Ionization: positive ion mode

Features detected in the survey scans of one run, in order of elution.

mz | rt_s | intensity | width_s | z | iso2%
105.958 | 991 | 1.8e1 | 9 | - | -
526.527 | 991 | 1.6e1 | 4 | - | -
611.626 | 991 | 1.0e1 | 5 | - | -
689.668 | 991 | 1.0e1 | 6 | - | -
681.704 | 991 | 6.4e0 | 4 | - | -
645.645 | 991 | 5.1e0 | 4 | - | -
113.968 | 992 | 9.1e0 | 4 | - | -
580.584 | 992 | 3.3e1 | 6 | - | -
625.200 | 992 | 3.1e1 | 9 | - | -
576.542 | 992 | 2.1e1 | 3 | - | -
700.564 | 992 | 1.3e1 | 4 | - | -
638.229 | 992 | 1.2e1 | 6 | - | -
663.637 | 992 | 1.0e1 | 3 | - | -
622.621 | 993 | 2.9e1 | 8 | - | -
626.211 | 993 | 2.3e1 | 7 | - | -
546.500 | 993 | 1.4e1 | 5 | - | -
355.285 | 993 | 1.2e1 | 6 | - | -
236.168 | 993 | 8.1e0 | 6 | - | -
582.596 | 993 | 2.6e1 | 3 | - | -
548.515 | 993 | 2.0e1 | 9 | - | -
136.020 | 993 | 1.2e1 | 3 | - | -
304.978 | 993 | 5.7e0 | 7 | - | -
594.588 | 994 | 3.6e1 | 11 | - | -
624.188 | 994 | 3.2e1 | 5 | - | -
568.587 | 994 | 2.9e1 | 7 | - | -
355.280 | 994 | 1.0e1 | 4 | - | -
102.075 | 994 | 1.5e1 | 7 | - | -
102.132 | 995 | 4.1e1 | 5 | - | -
215.135 | 995 | 2.0e1 | 5 | - | -
646.622 | 995 | 1.9e1 | 7 | - | -
111.522 | 995 | 1.5e1 | 7 | - | -
147.940 | 995 | 1.5e1 | 3 | - | -
635.614 | 995 | 1.1e1 | 5 | - | -
562.525 | 995 | 2.5e1 | 3 | - | -
399.309 | 995 | 1.7e1 | 4 | - | -
540.543 | 996 | 2.0e1 | 5 | - | -
715.215 | 996 | 1.1e1 | 5 | - | -
607.594 | 996 | 2.0e1 | 11 | - | -
273.168 | 997 | 3.4e1 | 15 | - | -
636.639 | 997 | 2.5e1 | 4 | - | -
608.612 | 997 | 3.3e1 | 7 | - | -
624.641 | 997 | 1.3e1 | 3 | - | -
217.110 | 998 | 2.0e1 | 7 | - | -
707.493 | 998 | 1.3e1 | 8 | - | -
633.623 | 998 | 8.9e0 | 4 | - | -
584.497 | 998 | 8.1e0 | 3 | - | -
184.986 | 999 | 2.7e1 | 5 | - | -
620.596 | 999 | 2.2e1 | 5 | - | -
182.193 | 999 | 3.4e1 | 24 | - | -
436.350 | 999 | 3.2e1 | 4 | - | -
650.661 | 999 | 1.8e1 | 6 | - | -
560.503 | 999 | 1.7e1 | 3 | - | -
158.964 | 999 | 9.9e0 | 5 | - | -
536.519 | 1000 | 2.2e1 | 11 | - | -
664.678 | 1000 | 1.7e1 | 4 | - | -
567.574 | 1000 | 1.4e1 | 5 | - | -
150.032 | 1000 | 1.1e1 | 3 | - | -
105.953 | 1000 | 1.1e1 | 5 | - | -
564.558 | 1000 | 2.8e1 | 8 | - | -
261.146 | 1000 | 2.2e1 | 4 | - | -
630.602 | 1000 | 2.2e1 | 9 | - | -
532.217 | 1000 | 1.5e1 | 4 | - | -
690.696 | 1000 | 1.1e1 | 6 | - | -
338.346 | 1001 | 3.6e1 | 6 | - | -
182.189 | 1001 | 2.8e1 | 5 | - | -
548.526 | 1001 | 2.1e1 | 3 | - | -
533.246 | 1001 | 7.1e0 | 5 | - | -
145.953 | 1001 | 6.1e0 | 5 | - | -
580.587 | 1001 | 2.9e1 | 3 | - | -
597.631 | 1001 | 1.2e1 | 6 | - | -
399.319 | 1002 | 2.1e1 | 6 | - | -
661.635 | 1002 | 1.1e1 | 3 | - | -
640.699 | 1002 | 6.1e0 | 5 | - | -
594.576 | 1002 | 2.2e1 | 6 | - | -
648.653 | 1002 | 1.8e1 | 5 | - | -
124.085 | 1002 | 1.2e1 | 5 | - | -
712.687 | 1002 | 6.3e0 | 2 | - | -
102.128 | 1003 | 4.1e1 | 23 | - | -
250.187 | 1003 | 1.5e1 | 2 | - | -
437.343 | 1003 | 7.1e0 | 5 | - | -
604.596 | 1003 | 2.2e1 | 7 | - | -
595.611 | 1003 | 1.6e1 | 3 | - | -
105.957 | 1003 | 9.1e0 | 6 | - | -
129.992 | 1004 | 1.4e1 | 5 | - | -
519.451 | 1004 | 1.1e1 | 4 | - | -
173.076 | 1004 | 7.1e0 | 3 | - | -
618.600 | 1004 | 2.5e1 | 8 | - | -
648.629 | 1004 | 2.3e1 | 5 | - | -
644.601 | 1004 | 1.6e1 | 4 | - | -
674.657 | 1004 | 1.4e1 | 7 | - | -
534.510 | 1004 | 1.1e1 | 3 | - | -
407.337 | 1004 | 9.1e0 | 4 | - | -
111.518 | 1004 | 5.1e0 | 11 | - | -
338.338 | 1005 | 3.2e1 | 5 | - | -
103.961 | 1005 | 2.3e1 | 6 | - | -
569.582 | 1005 | 1.5e1 | 4 | - | -
549.508 | 1005 | 1.2e1 | 5 | - | -
259.163 | 1005 | 1.1e1 | 4 | - | -
643.587 | 1005 | 7.1e0 | 3 | - | -
552.554 | 1005 | 2.5e1 | 9 | - | -
716.686 | 1005 | 7.1e0 | 6 | - | -
609.600 | 1006 | 1.3e1 | 5 | - | -
700.664 | 1006 | 1.0e1 | 4 | - | -
613.547 | 1006 | 7.1e0 | 5 | - | -
217.106 | 1006 | 2.2e1 | 6 | - | -
301.157 | 1006 | 1.4e1 | 6 | - | -
630.593 | 1006 | 1.4e1 | 4 | 1 | -
170.095 | 1006 | 1.0e1 | 5 | - | -
273.171 | 1007 | 3.4e1 | 13 | - | -
578.563 | 1007 | 3.3e1 | 4 | - | -
217.110 | 1007 | 2.9e1 | 3 | - | -
759.225 | 1007 | 1.1e1 | 5 | - | -
589.556 | 1007 | 1.1e1 | 6 | - | -
201.102 | 1007 | 6.1e0 | 5 | - | -
243.124 | 1007 | 5.1e0 | 3 | - | -
580.580 | 1008 | 3.0e1 | 7 | - | -
406.327 | 1008 | 2.7e1 | 4 | - | -
636.650 | 1008 | 1.9e1 | 7 | - | -
149.028 | 1009 | 2.9e1 | 5 | - | -
576.559 | 1009 | 2.8e1 | 5 | - | -
672.635 | 1009 | 1.7e1 | 6 | - | -
595.605 | 1009 | 1.6e1 | 4 | - | -
519.146 | 1009 | 9.1e0 | 3 | - | -
158.965 | 1009 | 8.1e0 | 3 | - | -
550.187 | 1009 | 2.8e1 | 2 | 1 | -
564.561 | 1009 | 2.2e1 | 5 | - | -
149.024 | 1009 | 2.2e1 | 8 | - | -
487.356 | 1009 | 1.8e1 | 6 | - | -
572.523 | 1009 | 1.0e1 | 3 | - | -
505.437 | 1009 | 7.1e0 | 4 | - | -
538.537 | 1010 | 2.8e1 | 14 | - | -
608.608 | 1010 | 2.7e1 | 3 | - | -
664.682 | 1010 | 1.4e1 | 4 | - | -
520.499 | 1010 | 1.2e1 | 5 | - | -
603.589 | 1010 | 9.1e0 | 5 | - | -
606.590 | 1010 | 2.8e1 | 5 | - | -
576.544 | 1010 | 2.2e1 | 5 | - | -
567.571 | 1010 | 1.1e1 | 7 | - | -
443.337 | 1011 | 2.5e1 | 4 | - | -
524.508 | 1011 | 1.8e1 | 4 | - | -
534.512 | 1011 | 1.3e1 | 3 | - | -
678.682 | 1011 | 1.3e1 | 6 | - | -
149.936 | 1011 | 1.1e1 | 6 | - | -
552.548 | 1011 | 2.6e1 | 14 | - | -
554.564 | 1011 | 2.3e1 | 6 | - | -
585.500 | 1011 | 7.3e0 | 3 | - | -
564.544 | 1012 | 2.8e1 | 5 | - | -
215.129 | 1012 | 2.5e1 | 9 | - | -
129.991 | 1012 | 1.6e1 | 4 | - | -
638.641 | 1012 | 1.6e1 | 5 | - | -
147.935 | 1012 | 1.4e1 | 6 | - | -
112.018 | 1012 | 1.0e1 | 4 | - | -
273.174 | 1012 | 2.9e1 | 5 | - | -
535.511 | 1012 | 1.1e1 | 4 | - | -
158.973 | 1012 | 1.1e1 | 5 | - | -
507.478 | 1012 | 6.1e0 | 4 | - | -
102.130 | 1013 | 3.6e1 | 13 | - | -
772.241 | 1013 | 1.4e1 | 4 | - | -
714.699 | 1013 | 9.9e0 | 5 | - | -
110.018 | 1013 | 7.1e0 | 8 | - | -
614.552 | 1013 | 1.9e1 | 4 | - | -
102.091 | 1013 | 1.9e1 | 5 | - | -
602.582 | 1013 | 1.2e1 | 6 | - | -
688.675 | 1013 | 8.4e0 | 5 | - | -
304.969 | 1013 | 8.2e0 | 4 | - | -
632.616 | 1014 | 2.3e1 | 4 | - | -
578.565 | 1014 | 2.2e1 | 5 | - | -
648.651 | 1014 | 2.1e1 | 6 | - | -
226.959 | 1014 | 1.4e1 | 5 | - | -
700.690 | 1014 | 8.1e0 | 5 | - | -
273.168 | 1014 | 3.6e1 | 6 | - | -
443.328 | 1014 | 2.4e1 | 7 | - | -
105.951 | 1015 | 9.1e0 | 4 | - | -
608.618 | 1015 | 2.5e1 | 5 | - | -
265.970 | 1015 | 1.9e1 | 5 | - | -
136.019 | 1015 | 1.8e1 | 3 | - | -
484.484 | 1015 | 9.1e0 | 4 | - | -
140.991 | 1015 | 6.1e0 | 5 | - | -
146.984 | 1016 | 3.5e1 | 15 | - | -
536.177 | 1016 | 2.7e1 | 4 | - | -
112.021 | 1016 | 1.0e1 | 5 | - | -
124.087 | 1016 | 1.4e1 | 3 | - | -
647.660 | 1016 | 1.0e1 | 5 | - | -
751.530 | 1016 | 9.1e0 | 2 | - | -
259.155 | 1017 | 1.4e1 | 5 | - | -
633.630 | 1017 | 7.1e0 | 3 | - | -
608.613 | 1017 | 2.6e1 | 2 | - | -
650.647 | 1017 | 2.2e1 | 9 | - | -
610.628 | 1017 | 1.8e1 | 5 | - | -
343.992 | 1017 | 7.1e0 | 4 | - | -
149.026 | 1018 | 1.3e1 | 4 | - | -
566.568 | 1018 | 2.5e1 | 3 | - | -
147.930 | 1018 | 7.8e0 | 6 | - | -
157.084 | 1019 | 9.1e0 | 5 | - | -
376.317 | 1019 | 2.7e1 | 5 | - | -
634.631 | 1019 | 2.5e1 | 3 | - | -
171.154 | 1019 | 1.0e1 | 5 | - | -
702.532 | 1019 | 9.1e0 | 7 | - | -
519.476 | 1019 | 9.1e0 | 5 | - | -
438.277 | 1020 | 2.8e1 | 3 | - | -
267.188 | 1020 | 2.4e1 | 3 | - | -
268.267 | 1020 | 2.0e1 | 4 | - | -
534.486 | 1020 | 1.6e1 | 5 | - | -
193.160 | 1020 | 4.1e1 | 5 | - | -
175.150 | 1020 | 3.7e1 | 5 | - | -
211.174 | 1020 | 3.7e1 | 4 | - | -
698.664 | 1020 | 2.7e1 | 4 | - | -
198.185 | 1020 | 1.9e1 | 5 | - | -
209.154 | 1021 | 1.9e1 | 4 | - | -
527.474 | 1021 | 8.1e0 | 4 | - | -
570.483 | 1022 | 1.5e1 | 5 | - | -
579.549 | 1022 | 1.4e1 | 4 | - | -
573.496 | 1022 | 1.2e1 | 3 | - | -
699.680 | 1022 | 1.1e1 | 4 | - | -
146.986 | 1022 | 4.1e1 | 9 | - | -
170.094 | 1022 | 1.3e1 | 6 | - | -
506.481 | 1022 | 1.3e1 | 4 | - | -
620.613 | 1023 | 3.9e1 | 12 | - | -
547.502 | 1023 | 9.1e0 | 3 | - | -
217.107 | 1023 | 2.9e1 | 6 | - | -
619.601 | 1023 | 1.6e1 | 5 | - | -
625.635 | 1023 | 1.3e1 | 3 | - | -
555.569 | 1023 | 1.1e1 | 4 | - | -
538.526 | 1024 | 2.3e1 | 5 | - | -
532.463 | 1024 | 1.9e1 | 5 | - | -
536.528 | 1024 | 1.9e1 | 5 | - | -
512.509 | 1024 | 1.1e1 | 4 | - | -
184.987 | 1024 | 9.3e0 | 4 | - | -
273.172 | 1024 | 3.9e1 | 10 | - | -
580.577 | 1024 | 3.5e1 | 9 | - | -
568.580 | 1024 | 3.4e1 | 12 | - | -
648.639 | 1024 | 2.9e1 | 12 | - | -
650.665 | 1024 | 2.6e1 | 8 | - | -
359.241 | 1024 | 1.7e1 | 5 | - | -
229.139 | 1024 | 1.5e1 | 4 | - | -
550.525 | 1025 | 3.7e1 | 5 | - | -
604.580 | 1025 | 3.5e1 | 5 | - | -
182.193 | 1025 | 3.4e1 | 4 | - | -
600.548 | 1025 | 1.7e1 | 3 | - | -
438.397 | 1025 | 1.6e1 | 3 | - | -
588.551 | 1025 | 2.4e1 | 5 | - | -
544.476 | 1025 | 1.1e1 | 4 | - | -
566.565 | 1026 | 3.7e1 | 6 | - | -
704.680 | 1026 | 1.7e1 | 4 | - | -
124.087 | 1026 | 1.6e1 | 9 | - | -
707.480 | 1026 | 1.5e1 | 3 | - | -
677.681 | 1026 | 1.3e1 | 4 | - | -
147.935 | 1026 | 1.0e1 | 5 | - | -
681.703 | 1026 | 7.1e0 | 5 | - | -
103.960 | 1026 | 2.9e1 | 6 | - | -
368.393 | 1026 | 2.3e1 | 3 | - | -
609.611 | 1026 | 2.2e1 | 3 | - | -
524.509 | 1026 | 2.2e1 | 4 | - | -
102.089 | 1026 | 1.9e1 | 9 | - | -
603.594 | 1026 | 7.1e0 | 3 | - | -
487.363 | 1027 | 3.4e1 | 6 | - | -
539.537 | 1027 | 1.8e1 | 4 | - | -
407.330 | 1027 | 1.0e1 | 4 | - | -
550.543 | 1027 | 2.9e1 | 5 | - | -
158.966 | 1027 | 2.1e1 | 8 | - | -
660.621 | 1027 | 2.0e1 | 7 | - | -
666.687 | 1027 | 1.7e1 | 10 | - | -
112.087 | 1027 | 1.7e1 | 7 | - | -
518.470 | 1027 | 1.1e1 | 5 | - | -
326.884 | 1027 | 1.0e1 | 4 | - | -
112.018 | 1027 | 1.0e1 | 7 | - | -
129.992 | 1028 | 1.9e1 | 5 | - | -
549.520 | 1028 | 1.6e1 | 6 | - | -
421.332 | 1028 | 1.2e1 | 4 | - | -
602.564 | 1028 | 3.1e1 | 12 | - | -
624.623 | 1028 | 3.1e1 | 4 | - | -
747.530 | 1029 | 3.0e1 | 5 | - | -
702.682 | 1029 | 1.4e1 | 5 | - | -
112.094 | 1029 | 1.3e1 | 5 | - | -
565.584 | 1029 | 1.2e1 | 5 | - | -
736.540 | 1029 | 1.1e1 | 5 | - | -
581.579 | 1030 | 2.0e1 | 5 | - | -
523.511 | 1030 | 1.4e1 | 5 | - | -
722.504 | 1030 | 9.1e0 | 4 | - | -
668.721 | 1030 | 8.1e0 | 4 | - | -
441.297 | 1030 | 3.1e1 | 9 | - | -
619.438 | 1030 | 1.8e1 | 5 | - | -
617.572 | 1030 | 1.3e1 | 6 | - | -
685.191 | 1030 | 1.3e1 | 2 | - | -
562.540 | 1031 | 2.9e1 | 4 | - | -
229.146 | 1031 | 2.3e1 | 4 | - | -
539.530 | 1031 | 1.8e1 | 4 | - | -
574.523 | 1031 | 2.2e1 | 12 | - | -
619.599 | 1031 | 1.6e1 | 3 | - | -
646.631 | 1032 | 2.8e1 | 9 | - | -
691.694 | 1032 | 1.3e1 | 5 | - | -
640.577 | 1032 | 1.1e1 | 5 | - | -
226.957 | 1032 | 2.9e1 | 5 | - | -
524.513 | 1032 | 2.4e1 | 4 | - | -
638.662 | 1032 | 2.2e1 | 4 | - | -
686.661 | 1032 | 1.7e1 | 4 | - | -
688.678 | 1032 | 1.6e1 | 6 | - | -
648.640 | 1033 | 3.5e1 | 5 | - | -
699.231 | 1033 | 2.1e1 | 5 | - | -
508.487 | 1033 | 2.0e1 | 5 | - | -
111.019 | 1033 | 1.6e1 | 16 | - | -
494.478 | 1033 | 1.2e1 | 7 | - | -
545.480 | 1033 | 1.1e1 | 6 | - | -
157.088 | 1033 | 9.1e0 | 3 | - | -
669.602 | 1033 | 7.1e0 | 3 | - | -
622.622 | 1034 | 3.4e1 | 7 | - | -
616.572 | 1034 | 3.3e1 | 10 | - | -
632.619 | 1034 | 3.0e1 | 12 | - | -
660.633 | 1034 | 2.5e1 | 9 | - | -
406.332 | 1034 | 2.4e1 | 8 | - | -
236.968 | 1034 | 1.1e1 | 4 | - | -
377.326 | 1034 | 7.1e0 | 4 | - | -
588.535 | 1034 | 3.2e1 | 7 | - | -
636.637 | 1034 | 2.9e1 | 8 | - | -
700.227 | 1034 | 2.4e1 | 6 | - | -
571.483 | 1034 | 2.1e1 | 4 | - | -
566.566 | 1035 | 3.7e1 | 5 | - | -
217.108 | 1035 | 3.2e1 | 6 | - | -
596.610 | 1035 | 3.2e1 | 9 | - | -
678.687 | 1035 | 1.9e1 | 5 | - | -
581.581 | 1035 | 1.9e1 | 6 | - | -
495.463 | 1035 | 1.6e1 | 4 | - | -
682.625 | 1035 | 1.4e1 | 5 | - | -
640.666 | 1035 | 1.1e1 | 4 | - | -
608.614 | 1035 | 3.9e1 | 10 | - | -
698.224 | 1035 | 3.5e1 | 6 | - | -
595.589 | 1035 | 2.7e1 | 4 | - | -
621.614 | 1035 | 2.1e1 | 6 | - | -
567.555 | 1035 | 1.9e1 | 5 | - | -
487.358 | 1036 | 3.9e1 | 3 | - | -
664.678 | 1036 | 2.5e1 | 4 | - | -
644.592 | 1036 | 1.9e1 | 4 | - | -
676.685 | 1036 | 1.6e1 | 5 | - | -
505.453 | 1036 | 8.1e0 | 4 | - | -
243.118 | 1036 | 7.7e0 | 4 | - | -
538.539 | 1036 | 3.5e1 | 10 | - | -
700.654 | 1036 | 1.4e1 | 5 | - | -
633.638 | 1036 | 1.2e1 | 4 | - | -
414.263 | 1036 | 1.1e1 | 6 | - | -
706.726 | 1036 | 9.1e0 | 6 | - | -
562.535 | 1037 | 2.7e1 | 8 | - | -
607.609 | 1037 | 2.6e1 | 5 | - | -
649.661 | 1037 | 1.9e1 | 4 | - | -
605.577 | 1037 | 1.7e1 | 5 | - | -
503.413 | 1037 | 1.0e1 | 4 | - | -
507.468 | 1037 | 9.1e0 | 4 | - | -
522.512 | 1037 | 2.1e1 | 5 | - | -
672.646 | 1037 | 1.9e1 | 5 | - | -
147.934 | 1037 | 1.2e1 | 16 | - | -
618.595 | 1038 | 3.4e1 | 10 | - | -
676.673 | 1038 | 2.9e1 | 14 | - | -
700.212 | 1038 | 1.9e1 | 4 | - | -
488.357 | 1038 | 1.2e1 | 3 | - | -
585.485 | 1038 | 1.0e1 | 5 | - | -
698.663 | 1038 | 1.5e1 | 4 | - | -
394.359 | 1038 | 1.0e1 | 4 | - | -
596.603 | 1039 | 3.7e1 | 5 | - | -
533.474 | 1039 | 1.5e1 | 3 | - | -
548.513 | 1039 | 2.6e1 | 5 | - | -
602.552 | 1039 | 2.3e1 | 4 | - | -
592.578 | 1040 | 3.9e1 | 7 | - | -
146.980 | 1040 | 3.3e1 | 3 | - | -
576.538 | 1040 | 2.8e1 | 4 | - | -
575.410 | 1040 | 2.2e1 | 6 | - | -
102.088 | 1040 | 1.9e1 | 4 | - | -
493.455 | 1040 | 8.1e0 | 6 | - | -
604.581 | 1040 | 3.4e1 | 15 | - | -
553.547 | 1040 | 2.4e1 | 4 | - | -
674.657 | 1040 | 1.7e1 | 3 | - | -
685.440 | 1040 | 1.4e1 | 4 | - | -
149.939 | 1040 | 1.3e1 | 5 | - | -
636.632 | 1041 | 3.4e1 | 3 | - | -
217.106 | 1041 | 2.9e1 | 11 | - | -
569.590 | 1041 | 1.5e1 | 4 | - | -
645.614 | 1041 | 1.4e1 | 10 | - | -
273.172 | 1041 | 4.1e1 | 2 | - | -
638.658 | 1041 | 2.8e1 | 4 | - | -
215.125 | 1041 | 2.2e1 | 5 | - | -
250.178 | 1041 | 1.6e1 | 5 | - | -
590.571 | 1042 | 3.2e1 | 8 | - | -
607.600 | 1042 | 2.2e1 | 6 | - | -
229.144 | 1042 | 1.8e1 | 4 | - | -
617.570 | 1042 | 1.7e1 | 3 | - | -
573.497 | 1042 | 1.4e1 | 3 | - | -
356.296 | 1042 | 1.3e1 | 5 | - | -
670.632 | 1042 | 1.1e1 | 6 | - | -
699.227 | 1042 | 1.0e1 | 7 | - | -
632.607 | 1042 | 3.7e1 | 5 | - | -
678.689 | 1042 | 1.9e1 | 3 | - | -
441.304 | 1042 | 1.6e1 | 4 | - | -
616.581 | 1043 | 2.8e1 | 5 | - | -
630.596 | 1043 | 2.7e1 | 5 | - | -
676.661 | 1043 | 2.4e1 | 7 | - | -
520.480 | 1043 | 2.1e1 | 5 | - | -
105.957 | 1043 | 1.5e1 | 2 | - | -
557.476 | 1043 | 1.3e1 | 6 | - | -
641.599 | 1043 | 5.1e0 | 5 | - | -
648.646 | 1043 | 3.5e1 | 5 | - | -
355.282 | 1043 | 3.1e1 | 5 | - | -
650.648 | 1043 | 2.9e1 | 4 | - | -
